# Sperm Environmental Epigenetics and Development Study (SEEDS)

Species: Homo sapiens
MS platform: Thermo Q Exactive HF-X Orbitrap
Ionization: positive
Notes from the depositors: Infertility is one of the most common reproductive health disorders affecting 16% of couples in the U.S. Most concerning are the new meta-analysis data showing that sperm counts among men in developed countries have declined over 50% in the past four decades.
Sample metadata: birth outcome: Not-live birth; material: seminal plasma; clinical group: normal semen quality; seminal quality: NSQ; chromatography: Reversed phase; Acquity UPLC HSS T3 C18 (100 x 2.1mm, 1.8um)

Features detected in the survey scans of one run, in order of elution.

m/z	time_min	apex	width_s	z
744.5548	18.76	3.0e6	6	-
129.0303	18.78	2.7e7	6	-
151.0053	18.78	2.0e7	61	-
167.9879	18.78	9.5e6	18	-
778.6175	18.84	5.6e6	5	-
168.9858	18.84	4.7e6	18	-
181.0494	18.84	8.0e5	11	-
647.4594	18.92	1.2e6	8	-
168.9769	18.92	1.1e6	14	-
133.0347	18.97	2.1e7	34	-
702.5437	18.97	7.4e6	6	1
663.4542	19.05	1.7e7	5	1
759.6381	19.08	1.5e7	8	1
408.2819	19.08	1.6e6	6	-
184.0734	19.08	1.4e6	5	-
781.6200	19.10	3.9e6	6	1
728.5595	19.10	1.6e6	6	-
168.9858	19.13	4.7e6	14	-
118.1251	19.21	9.4e5	14	-
672.6271	19.31	6.3e6	11	1
788.6172	19.34	3.4e6	8	1
785.6541	19.34	2.6e6	6	1
164.9908	19.39	9.0e5	14	-
